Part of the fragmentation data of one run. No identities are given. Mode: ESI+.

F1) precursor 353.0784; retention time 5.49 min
        mz  Rel. Int.
=====================
   103.077         38
   107.087         31
   142.126         33
   199.043         31
   234.235         36
   259.204         48
   277.204         35
   316.097         35
   331.200         35
   353.080        100

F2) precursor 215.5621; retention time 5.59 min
        mz  Rel. Int.
=====================
   105.033        100
   159.071         49
   160.991         29
   166.139         27
   175.082         29
   176.025         28
   189.155         29
   195.048         36
   204.050         31
   205.119         31

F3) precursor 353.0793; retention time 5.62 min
        mz  Rel. Int.
=====================
   107.083         52
   108.089         39
   136.123         40
   149.139         39
   231.153         36
   243.207         52
   261.224        100
   262.266         48
   335.243         36
   353.079         41

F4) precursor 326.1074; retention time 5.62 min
        mz  Rel. Int.
=====================
   105.033         85
   106.039         29
   149.060        100
   149.087         19
   150.063          9
   225.064          8
   225.255          9
   226.221         15
   283.174          9
   326.108         96

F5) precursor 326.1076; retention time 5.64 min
        mz  Rel. Int.
=====================
    93.074          6
   105.034         37
   106.039         10
   109.103          6
   112.076          6
   149.061        100
   269.081          6
   285.275          6
   303.073          6
   326.108         97

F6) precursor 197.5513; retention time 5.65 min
        mz  Rel. Int.
=====================
    97.106         25
   105.033        100
   106.036         16
   115.097         24
   160.989         20
   162.102         17
   165.098         22
   179.001         39
   181.030         17
   186.031         17

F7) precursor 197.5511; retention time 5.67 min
        mz  Rel. Int.
=====================
   105.035        100
   106.036         46
   122.061         50
   148.062         53
   161.993         73
   170.122         46
   178.998         94
   189.043         43
   193.066         58
   195.052         48

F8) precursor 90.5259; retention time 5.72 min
        mz  Rel. Int.
=====================
    79.018         24
    88.021        100
    88.520         33

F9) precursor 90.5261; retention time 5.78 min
        mz  Rel. Int.
=====================
    79.019         59
    85.517         61
    87.005         66
    88.023         56
    90.526        100

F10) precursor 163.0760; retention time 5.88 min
        mz  Rel. Int.
=====================
   105.034        100
   116.021          5
   119.051         48
   129.072         48
   141.870         14
   144.000         39
   148.094         69
   161.091         45
   163.079         69

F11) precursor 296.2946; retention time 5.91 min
        mz  Rel. Int.
=====================
   103.089         18
   124.042         16
   207.131         16
   223.165         16
   257.248         30
   265.113         19
   277.214         23
   279.220         24
   289.214         17
   296.295        100

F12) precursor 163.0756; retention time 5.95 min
        mz  Rel. Int.
=====================
   105.035         27
   122.064         29
   139.984         37
   163.078        100

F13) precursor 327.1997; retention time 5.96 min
        mz  Rel. Int.
=====================
    91.053         27
   106.047         26
   149.066         31
   163.075         38
   167.090         29
   185.029         43
   251.075         38
   289.170         28
   303.672         28
   327.198        100

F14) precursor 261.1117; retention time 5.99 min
        mz  Rel. Int.
=====================
   105.032         14
   114.065         18
   147.074         17
   184.101         17
   226.160         14
   237.113         25
   237.162         23
   245.220         15
   259.277         15
   261.113        100

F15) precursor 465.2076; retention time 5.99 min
        mz  Rel. Int.
=====================
   277.005         10
   365.148         12
   385.094          8
   385.294        100
   386.297         21
   401.163         11
   419.175         14
   440.159         10
   442.190         15
   443.190         15

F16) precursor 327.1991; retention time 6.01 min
        mz  Rel. Int.
=====================
   133.092         62
   147.072         63
   149.063         69
   157.126         75
   183.055         62
   185.021         61
   199.043         58
   251.073         71
   281.168         78
   327.199        100

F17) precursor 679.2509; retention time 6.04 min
        mz  Rel. Int.
=====================
   337.105        100
   337.233          4
   338.110         17
   365.138         51
   366.145          8

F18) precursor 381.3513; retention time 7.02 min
        mz  Rel. Int.
=====================
   105.070         27
   119.084         24
   131.085         17
   133.101         21
   145.101         21
   159.117         18
   161.133         18
   173.131         17
   324.168         15
   381.350        100

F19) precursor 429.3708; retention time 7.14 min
        mz  Rel. Int.
=====================
    85.113         53
   101.849         53
   109.105         45
   145.070         46
   173.138         51
   251.130         45
   411.364         49
   427.299         76
   427.347        100
   429.366         85

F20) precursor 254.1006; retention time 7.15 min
        mz  Rel. Int.
=====================
   131.070         14
   141.130         18
   153.120         14
   172.057         14
   172.097         67
   173.103         26
   199.166         14
   223.115         21
   223.168         16
   254.099        100

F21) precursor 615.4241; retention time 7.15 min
        mz  Rel. Int.
=====================
    90.064          9
   133.083         12
   337.119         10
   369.300         12
   395.372         12
   596.438          9
   597.453         10
   612.415         11
   613.434         11
   615.424        100

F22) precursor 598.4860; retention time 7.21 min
        mz  Rel. Int.
=====================
   133.089         46
   261.114         34
   317.179         25
   351.303         26
   399.357         35
   418.371         31
   459.359         30
   579.344         29
   581.468         43
   598.485        100

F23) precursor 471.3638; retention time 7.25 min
        mz  Rel. Int.
=====================
   137.138          6
   151.147          6
   251.143          6
   283.298          5
   307.112          7
   329.193          6
   451.375          5
   453.344          5
   469.354          6
   471.366        100

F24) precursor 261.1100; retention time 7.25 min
        mz  Rel. Int.
=====================
   101.058         75
   119.084         97
   120.865         89
   151.109         83
   200.124         88
   203.063        100
   207.120         92
   220.170         80
   231.132         92
   245.221         75

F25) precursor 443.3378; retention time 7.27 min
        mz  Rel. Int.
=====================
   137.134          7
   147.123          7
   186.148          7
   243.173         10
   245.155          7
   326.193          7
   412.296          7
   425.335          7
   441.309          8
   443.337        100

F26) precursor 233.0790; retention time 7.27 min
        mz  Rel. Int.
=====================
   151.075         12
   171.028         10
   172.093         36
   173.100         10
   174.105         13
   192.103         11
   192.136         11
   193.083         11
   201.129         14
   233.080        100

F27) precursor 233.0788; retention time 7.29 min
        mz  Rel. Int.
=====================
    87.046         19
    87.068         12
   101.058         15
   112.042         13
   135.062         16
   172.098         47
   193.005          9
   214.099         11
   217.097         17
   233.077        100

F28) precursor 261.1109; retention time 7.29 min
        mz  Rel. Int.
=====================
   139.103         21
   160.089         22
   168.062         15
   184.103         19
   191.924         24
   232.143         20
   243.238         16
   244.129         23
   245.096         24
   261.115        100

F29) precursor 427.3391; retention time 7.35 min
        mz  Rel. Int.
=====================
   172.070         10
   299.158          8
   313.293         10
   381.320         12
   398.347          9
   411.362         14
   412.365          8
   418.866          8
   425.350         12
   427.339        100

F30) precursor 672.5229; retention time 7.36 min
        mz  Rel. Int.
=====================
    85.100         16
   133.086         44
   177.113         20
   313.208         15
   589.428         18
   591.449         18
   655.495         19
   669.393         18
   669.457         18
   672.524        100

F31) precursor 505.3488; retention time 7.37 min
        mz  Rel. Int.
=====================
   136.051          5
   223.162          5
   244.188          6
   377.184          7
   378.691          6
   427.339         20
   465.331          7
   502.370          7
   503.335          7
   505.350        100

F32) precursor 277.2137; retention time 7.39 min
        mz  Rel. Int.
=====================
    89.057         95
   135.083         80
   149.021        100
   179.104         82
   201.135         93
   205.090         80
   211.133         93
   260.049         89
   261.028         91
   275.267         95

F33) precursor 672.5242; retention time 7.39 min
        mz  Rel. Int.
=====================
    89.061         34
   133.085         65
   199.166         33
   213.137         36
   487.360         48
   660.723         37
   669.451         42
   669.515         37
   669.925         37
   672.529        100

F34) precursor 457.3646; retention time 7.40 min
        mz  Rel. Int.
=====================
   173.131         26
   193.160         21
   245.224         20
   271.155         27
   313.280         29
   421.344        100
   437.341         21
   439.357         87
   440.360         33
   455.348         78

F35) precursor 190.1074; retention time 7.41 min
        mz  Rel. Int.
=====================
    87.042         57
   100.077         47
   130.088         87
   133.051         34
   156.057         38
   171.109         38
   172.953         27
   190.110        100

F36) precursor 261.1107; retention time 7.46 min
        mz  Rel. Int.
=====================
   149.143         15
   158.969         13
   165.796         18
   188.153         15
   189.087         21
   191.112         15
   202.116         19
   209.157         14
   245.228         16
   261.113        100

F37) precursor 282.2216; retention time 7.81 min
        mz  Rel. Int.
=====================
   101.068          9
   143.152         11
   155.179          9
   167.145         10
   185.151          9
   210.125         14
   224.096          9
   247.247         12
   248.243          9
   282.221        100

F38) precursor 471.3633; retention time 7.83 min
        mz  Rel. Int.
=====================
   177.116         10
   194.128          9
   265.168         10
   429.270         12
   433.304         11
   435.324         14
   437.342         10
   453.331         10
   469.373         20
   471.364        100

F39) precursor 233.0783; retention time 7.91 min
        mz  Rel. Int.
=====================
   119.088         23
   120.913         19
   129.113         21
   147.092         21
   171.979         26
   172.097         64
   173.101         53
   216.106         25
   221.171         23
   233.078        100

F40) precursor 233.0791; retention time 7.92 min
        mz  Rel. Int.
=====================
    87.044         41
   121.110         46
   130.100         25
   161.066         30
   171.822         30
   172.096         64
   173.100         33
   174.131         23
   214.169         35
   233.080        100

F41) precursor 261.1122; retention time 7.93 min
        mz  Rel. Int.
=====================
    89.057         18
   105.071         11
   130.082         12
   169.081         14
   186.113         11
   205.153         14
   216.132         13
   225.139         15
   231.139         16
   261.111        100

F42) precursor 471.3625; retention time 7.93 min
        mz  Rel. Int.
=====================
   121.097         26
   300.263         18
   375.349         17
   406.203         15
   447.241         17
   455.352         16
   463.329         28
   469.247         16
   469.334         21
   471.363        100

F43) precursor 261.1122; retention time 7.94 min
        mz  Rel. Int.
=====================
    79.058         30
   167.984         24
   212.268         17
   216.149         36
   218.112         25
   234.141         26
   241.212         23
   244.154         37
   254.996         19
   261.112        100

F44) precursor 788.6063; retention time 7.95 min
        mz  Rel. Int.
=====================
   131.072         18
   133.086         37
   177.110         26
   342.137         19
   406.324         24
   575.508         23
   642.489         18
   785.595         26
   786.564         30
   788.615        100

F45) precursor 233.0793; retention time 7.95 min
        mz  Rel. Int.
=====================
    86.066         16
    87.044         18
   130.085         22
   172.097         50
   173.103         21
   191.099         18
   192.089         22
   197.118         19
   201.025         18
   233.080        100

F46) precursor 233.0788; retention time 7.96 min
        mz  Rel. Int.
=====================
    87.046         13
    88.049         13
   112.049         10
   172.098         32
   173.092         14
   174.099         17
   190.102         10
   191.112          9
   216.114         15
   233.078        100

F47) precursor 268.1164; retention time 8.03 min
        mz  Rel. Int.
=====================
    86.058         28
    87.045         56
   101.059         39
   109.097         28
   155.149         28
   172.095         71
   186.115         96
   215.145         31
   251.184         26
   268.116        100

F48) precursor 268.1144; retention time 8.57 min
        mz  Rel. Int.
=====================
    87.042         21
    96.000         16
   164.820         17
   172.097         26
   186.113         68
   194.079         16
   208.967         15
   209.099         18
   251.247         16
   268.115        100

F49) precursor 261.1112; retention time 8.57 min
        mz  Rel. Int.
=====================
   105.073         94
   132.085         78
   149.080        100
   169.858         69
   186.127         69
   187.115         84
   204.152         78
   234.896         75
   237.910         94
   259.120         73

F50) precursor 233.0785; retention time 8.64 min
        mz  Rel. Int.
=====================
    87.043         27
   130.086         18
   144.064         21
   172.099         64
   173.095         18
   190.100         18
   190.904         20
   192.120         17
   216.087         17
   233.079        100

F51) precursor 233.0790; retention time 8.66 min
        mz  Rel. Int.
=====================
    80.097         15
    86.094         16
    87.045         16
   125.056         13
   169.915         17
   172.097         73
   185.888         15
   190.094         14
   215.055         13
   233.079        100

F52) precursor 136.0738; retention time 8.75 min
        mz  Rel. Int.
=====================
    87.887          2
    93.014         18
    95.048         20
   109.074         16
   136.075        100

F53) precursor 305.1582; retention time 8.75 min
        mz  Rel. Int.
=====================
    85.104         11
    96.928         16
   158.100          9
   214.123         14
   248.112         10
   248.159         12
   275.145          9
   287.254         11
   294.185         11
   305.158        100

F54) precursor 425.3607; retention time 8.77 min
        mz  Rel. Int.
=====================
    95.089         10
   133.108          9
   169.200          9
   175.080          9
   177.138         10
   225.073          9
   296.088         11
   389.089          9
   423.338          9
   425.360        100

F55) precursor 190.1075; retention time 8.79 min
        mz  Rel. Int.
=====================
    87.054         29
    88.073         13
    91.902         10
   121.972         11
   130.086         28
   134.080         13
   148.092          9
   149.090         11
   163.106         14
   190.111        100

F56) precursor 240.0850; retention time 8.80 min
        mz  Rel. Int.
=====================
   142.164         21
   143.121         32
   172.097        100
   172.122         33
   173.110         29
   179.075         31
   183.090         39
   221.192         24
   225.121         23
   238.094         29

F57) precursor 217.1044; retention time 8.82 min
        mz  Rel. Int.
=====================
    80.950         20
   130.091         20
   140.151         20
   142.026         24
   147.142         19
   157.958         20
   158.083         18
   159.056         23
   175.101         18
   217.106        100

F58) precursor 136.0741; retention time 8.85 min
        mz  Rel. Int.
=====================
    99.862         43
   109.078         66
   115.965         40
   116.969         41
   136.077        100

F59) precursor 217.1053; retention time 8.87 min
        mz  Rel. Int.
=====================
    87.046         18
   101.056         20
   133.928         16
   151.934         16
   157.072         18
   158.077         23
   161.089         18
   172.094         18
   199.121         16
   217.106        100

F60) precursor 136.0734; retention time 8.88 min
        mz  Rel. Int.
=====================
    94.070         21
    95.062         22
   127.977         16
   136.075        100

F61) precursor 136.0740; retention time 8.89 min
        mz  Rel. Int.
=====================
    94.062         52
    95.087         60
   120.060         41
   121.075         65
   136.074        100

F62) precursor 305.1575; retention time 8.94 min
        mz  Rel. Int.
=====================
   105.068          8
   111.095          9
   113.057          8
   145.085          9
   153.054         10
   157.089         15
   233.065          9
   264.981         12
   289.269          8
   305.157        100

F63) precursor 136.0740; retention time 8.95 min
        mz  Rel. Int.
=====================
    94.062         40
   105.083         47
   109.075         66
   110.062          9
   119.071         40
   136.073        100

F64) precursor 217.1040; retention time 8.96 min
        mz  Rel. Int.
=====================
   132.082         11
   132.851          9
   150.102          8
   156.967         10
   158.084         12
   173.028          9
   174.097         11
   179.077          8
   199.107         10
   217.105        100

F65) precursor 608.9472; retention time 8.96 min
        mz  Rel. Int.
=====================
   115.112         58
   117.093         54
   118.101         46
   174.156         52
   185.135         63
   233.177         63
   423.364        100
   606.495         45
   607.417         63
   608.943         64

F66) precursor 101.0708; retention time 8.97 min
        mz  Rel. Int.
=====================
   100.109         33
   100.509         22
   101.071        100
   101.094         50

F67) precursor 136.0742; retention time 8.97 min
        mz  Rel. Int.
=====================
    95.058         31
   136.076        100

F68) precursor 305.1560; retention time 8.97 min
        mz  Rel. Int.
=====================
   137.833         16
   164.906         14
   189.098         12
   189.139         20
   205.148         13
   224.283         16
   249.138         13
   264.163         16
   287.034         16
   305.155        100

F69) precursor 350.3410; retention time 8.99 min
        mz  Rel. Int.
=====================
   141.165         16
   193.097         18
   266.287         14
   290.901         14
   293.215         15
   304.262         14
   321.337         19
   322.317         14
   333.210         20
   350.341        100

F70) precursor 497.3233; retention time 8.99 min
        mz  Rel. Int.
=====================
   161.076          9
   161.132          9
   172.125          9
   175.172         10
   185.122         10
   186.116          9
   193.102         11
   254.101         14
   267.166         10
   497.322        100

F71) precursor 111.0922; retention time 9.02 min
        mz  Rel. Int.
=====================
    94.039         15
   111.091        100

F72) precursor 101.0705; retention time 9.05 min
        mz  Rel. Int.
=====================
    84.043         31
   101.070        100

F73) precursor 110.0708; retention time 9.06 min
        mz  Rel. Int.
=====================
    97.008         20
   110.071        100

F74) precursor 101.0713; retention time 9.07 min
        mz  Rel. Int.
=====================
    84.948         23
   101.072        100

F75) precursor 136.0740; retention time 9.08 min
        mz  Rel. Int.
=====================
   108.086         24
   109.007         18
   136.076        100

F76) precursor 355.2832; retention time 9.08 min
        mz  Rel. Int.
=====================
    84.873         26
   114.102         25
   158.093         20
   165.152         21
   186.111         21
   217.086         25
   218.924         21
   290.827         26
   353.353         21
   355.283        100

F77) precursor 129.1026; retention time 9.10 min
        mz  Rel. Int.
=====================
   112.036         18
   129.103        100

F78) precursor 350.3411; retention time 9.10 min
        mz  Rel. Int.
=====================
    95.085         37
   121.110         32
   151.100         28
   190.023         32
   204.897         25
   309.099         25
   309.151         27
   321.331         32
   323.285         26
   350.344        100

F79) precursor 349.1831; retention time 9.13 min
        mz  Rel. Int.
=====================
    80.947         17
    89.057         15
   250.105         18
   263.198         15
   264.183         25
   268.111         15
   273.936         19
   291.145         23
   333.300         31
   349.183        100

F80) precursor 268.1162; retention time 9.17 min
        mz  Rel. Int.
=====================
    87.047         11
   101.060         22
   151.087         10
   172.099         87
   186.112         77
   186.162         17
   200.126         13
   208.100         19
   227.121         10
   268.117        100

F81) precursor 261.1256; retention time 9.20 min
        mz  Rel. Int.
=====================
   167.109          6
   175.048          8
   175.116         12
   185.108         15
   186.113         12
   202.086         14
   208.932         10
   218.118         10
   221.120          3
   261.125        100

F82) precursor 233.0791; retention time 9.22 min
        mz  Rel. Int.
=====================
    80.952          9
    86.062         14
    87.045         18
    96.918         14
   117.053         11
   172.098         49
   173.096         11
   174.106         10
   208.909         10
   233.079        100

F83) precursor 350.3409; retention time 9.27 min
        mz  Rel. Int.
=====================
    95.087         18
    97.106         18
   132.989         17
   140.139         20
   151.097         24
   168.077         18
   224.073         20
   268.172         18
   321.314         32
   350.341        100

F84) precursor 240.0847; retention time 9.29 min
        mz  Rel. Int.
=====================
    85.106         33
    87.047         28
    89.949         26
   113.086         25
   130.163         27
   158.082         58
   172.097        100
   173.093         25
   186.221         24
   210.986         30

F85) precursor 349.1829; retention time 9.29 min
        mz  Rel. Int.
=====================
   210.187         30
   223.117         26
   234.134         27
   261.128         33
   281.033         22
   302.703         28
   311.153         30
   315.178         24
   347.189         30
   349.181        100

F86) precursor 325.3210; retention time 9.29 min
        mz  Rel. Int.
=====================
    75.977         25
   153.122         21
   158.959         21
   190.042         21
   224.140         22
   227.127         20
   284.919         24
   285.265         24
   323.174         23
   325.322        100

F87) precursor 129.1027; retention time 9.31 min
        mz  Rel. Int.
=====================
   128.073         31
   128.091         53
   128.111         61
   129.038         40
   129.067         55
   129.105        100

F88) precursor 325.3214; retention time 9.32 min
        mz  Rel. Int.
=====================
    90.977         33
    98.068         34
   158.963         73
   258.938         42
   282.304         41
   284.813         36
   309.213         29
   323.127         34
   323.227         30
   325.320        100

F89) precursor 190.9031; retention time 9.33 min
        mz  Rel. Int.
=====================
    87.044         54
    88.043         53
   119.045         64
   125.069         63
   130.088        100
   139.136         54
   150.109         62
   172.114         60
   173.102         43
   175.082         52

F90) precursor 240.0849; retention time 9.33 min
        mz  Rel. Int.
=====================
    87.044         26
   112.137         33
   133.092         35
   138.071         26
   142.161         31
   158.079         48
   172.095         90
   201.183         26
   221.153         26
   240.081        100

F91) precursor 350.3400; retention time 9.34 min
        mz  Rel. Int.
=====================
    97.098         18
   111.078         17
   123.115         19
   126.090         15
   186.086         14
   220.105         17
   265.137         19
   268.058         14
   348.183         28
   350.341        100

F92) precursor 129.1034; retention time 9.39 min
        mz  Rel. Int.
=====================
    89.955         19
   129.103        100

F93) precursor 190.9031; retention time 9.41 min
        mz  Rel. Int.
=====================
    87.045        100
    91.057         32
   123.054         25
   130.089         83
   153.061         29
   175.096         22
   176.107         31

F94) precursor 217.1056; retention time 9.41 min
        mz  Rel. Int.
=====================
    80.947         12
    90.981         13
   136.095         12
   144.098         13
   158.083          9
   172.101         12
   174.956         11
   175.122          9
   200.093         14
   217.106        100

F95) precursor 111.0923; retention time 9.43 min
        mz  Rel. Int.
=====================
   100.946         33
   111.092        100

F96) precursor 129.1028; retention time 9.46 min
        mz  Rel. Int.
=====================
    98.075         27
   129.102        100

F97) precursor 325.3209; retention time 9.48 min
        mz  Rel. Int.
=====================
   126.928         30
   172.096         33
   175.082         36
   210.963         34
   252.115         27
   268.114         28
   280.304         29
   289.895         39
   323.314         28
   325.324        100

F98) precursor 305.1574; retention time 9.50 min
        mz  Rel. Int.
=====================
   102.066         10
   169.045          9
   190.100          8
   200.141          8
   220.063          8
   236.220          8
   249.134          8
   265.127          7
   280.907          7
   305.158        100

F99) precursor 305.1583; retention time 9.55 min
        mz  Rel. Int.
=====================
    81.070         10
   117.034          1
   191.121         10
   247.117         10
   250.149          7
   278.012          1
   303.140          9
   303.178         10
   303.257         10
   305.157        100

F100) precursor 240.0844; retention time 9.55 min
        mz  Rel. Int.
=====================
   140.090         35
   158.088         72
   159.087         26
   163.081         30
   172.097         66
   180.130         34
   181.898         26
   208.071         36
   223.094         31
   240.087        100

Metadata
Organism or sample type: Homo sapiens
Instrument: maXis (Bruker Daltonics maXis series)
Preparation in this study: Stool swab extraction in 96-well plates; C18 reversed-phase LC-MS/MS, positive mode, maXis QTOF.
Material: human stool
Data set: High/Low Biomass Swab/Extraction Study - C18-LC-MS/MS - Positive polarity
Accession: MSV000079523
